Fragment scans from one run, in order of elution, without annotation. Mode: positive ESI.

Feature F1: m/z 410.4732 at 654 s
410.4727 / 1.00
408.4299 / 0.06
369.3952 / 0.06
368.3894 / 0.16
151.0727 / 0.09
149.1336 / 0.04
137.1354 / 0.04

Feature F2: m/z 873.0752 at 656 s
873.0801 / 1.00
849.5680 / 0.03
765.4744 / 0.02
707.4642 / 0.02
650.4216 / 0.02
649.4156 / 0.03
595.4721 / 0.02
591.3726 / 0.04
533.3256 / 0.02
475.2796 / 0.03
417.2548 / 0.03
200.1259 / 0.02
184.0753 / 0.03
87.0454 / 0.02

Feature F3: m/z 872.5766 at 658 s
872.5771 / 1.00
870.0919 / 0.02
823.5499 / 0.02
765.5116 / 0.02
649.4128 / 0.03
592.3751 / 0.02
591.3765 / 0.02
533.3312 / 0.04
475.2899 / 0.02
417.2527 / 0.02
229.1420 / 0.02
184.0749 / 0.03
115.0812 / 0.02
87.0450 / 0.02

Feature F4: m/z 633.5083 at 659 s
633.5049 / 0.49
631.4916 / 1.00
616.5005 / 0.06
615.4977 / 0.10
601.5209 / 0.08
351.2515 / 0.12
339.2906 / 0.34
337.2751 / 0.07
319.2210 / 0.05
278.2192 / 0.09
277.2196 / 0.31
259.2075 / 0.05
151.1144 / 0.10
147.1161 / 0.07

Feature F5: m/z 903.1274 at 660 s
903.1266 / 1.00
901.6020 / 0.04
795.5338 / 0.02
737.5115 / 0.02
679.4766 / 0.02
622.4216 / 0.02
603.5382 / 0.02
601.5150 / 0.02
577.5211 / 0.02
563.3785 / 0.03
505.3313 / 0.02
447.2912 / 0.03
157.1235 / 0.03
117.0901 / 0.03

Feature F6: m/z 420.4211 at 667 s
420.4207 / 1.00
333.3369 / 0.03
332.3318 / 0.10
321.1451 / 0.04
168.1396 / 0.05
94.0647 / 0.03

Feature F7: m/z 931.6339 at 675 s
931.6372 / 1.00
929.1489 / 0.02
649.4189 / 0.02
621.4307 / 0.02
604.5449 / 0.03
603.5358 / 0.06
602.5270 / 0.02
591.3622 / 0.02
577.5245 / 0.06
417.2430 / 0.02
215.1476 / 0.02
200.1282 / 0.02
177.1138 / 0.02
157.1056 / 0.02

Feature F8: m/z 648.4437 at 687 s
648.7792 / 0.62
648.4413 / 1.00
648.1081 / 1.00
647.7602 / 0.13
647.4215 / 0.16

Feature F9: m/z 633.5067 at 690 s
633.5077 / 1.00
587.5546 / 0.02
323.3086 / 0.02
308.3026 / 0.03
306.2830 / 0.05

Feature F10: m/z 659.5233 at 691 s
659.5239 / 1.00
657.5113 / 0.03

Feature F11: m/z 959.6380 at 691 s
959.6425 / 1.00
957.6713 / 0.03
707.4517 / 0.03
649.4218 / 0.03
591.3691 / 0.03
117.0900 / 0.03

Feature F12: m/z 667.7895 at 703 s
667.7881 / 1.00
665.5471 / 0.04
511.5596 / 0.03
409.2665 / 0.03
351.2178 / 0.03

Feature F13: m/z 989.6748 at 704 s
989.6758 / 1.00
986.6819 / 0.03

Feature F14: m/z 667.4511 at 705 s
667.4505 / 1.00
552.3293 / 0.12

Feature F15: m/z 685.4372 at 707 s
685.4373 / 1.00
683.4396 / 0.01

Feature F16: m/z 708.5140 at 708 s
708.5125 / 0.03
665.4659 / 0.08
664.4597 / 0.37
663.4548 / 0.92
609.4016 / 0.07
608.3959 / 0.42
607.3926 / 1.00
553.3341 / 0.04
552.3337 / 0.33
551.3300 / 0.77
496.2720 / 0.19
495.2675 / 0.45
440.2023 / 0.03
439.2069 / 0.08

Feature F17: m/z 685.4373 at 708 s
685.4371 / 1.00
685.2603 / 0.01

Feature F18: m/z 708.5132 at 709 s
708.5074 / 0.03
665.4605 / 0.11
664.4601 / 0.41
663.4537 / 0.84
609.4008 / 0.09
608.3966 / 0.45
607.3928 / 1.00
553.3400 / 0.05
552.3326 / 0.36
551.3300 / 0.88
497.2661 / 0.03
496.2725 / 0.18
495.2686 / 0.66
439.2054 / 0.11

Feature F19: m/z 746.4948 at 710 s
665.4690 / 0.07
664.4605 / 0.41
663.4550 / 0.84
609.3976 / 0.12
608.3950 / 0.44
607.3928 / 1.00
552.3318 / 0.30
551.3300 / 0.95
496.2703 / 0.13
495.2654 / 0.76
439.2053 / 0.12
87.0572 / 0.12
84.0449 / 0.05
83.0626 / 0.09

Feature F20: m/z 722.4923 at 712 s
686.4396 / 0.25
685.4369 / 1.00
685.3239 / 0.02
665.4592 / 0.03
664.4586 / 0.12
663.4583 / 0.23
608.3959 / 0.14
607.3919 / 0.31
552.3347 / 0.14
551.3311 / 0.31
496.2739 / 0.09
495.2684 / 0.27
439.2094 / 0.04

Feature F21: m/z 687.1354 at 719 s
687.1368 / 1.00
685.4353 / 0.50

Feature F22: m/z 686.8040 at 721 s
686.8002 / 1.00
616.5021 / 0.16
615.4962 / 0.15

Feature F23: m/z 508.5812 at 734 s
508.5858 / 1.00
507.3394 / 0.06

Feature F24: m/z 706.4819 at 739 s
706.8176 / 0.77
706.4843 / 1.00
706.1497 / 0.98
705.8029 / 0.06
705.4631 / 0.05

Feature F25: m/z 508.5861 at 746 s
508.5840 / 1.00
506.5688 / 0.05

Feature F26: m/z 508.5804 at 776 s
508.5837 / 1.00
345.2173 / 0.04

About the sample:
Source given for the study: food metagenome
Instrument: maXis
Preparation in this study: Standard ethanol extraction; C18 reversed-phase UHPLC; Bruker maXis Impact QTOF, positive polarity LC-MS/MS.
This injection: material: peanut; method: C18 RP-UHPLC, positive mode, maXis Impact; extract: ethanol
Study: GFOP - Food - Plate11 grain nut
Repository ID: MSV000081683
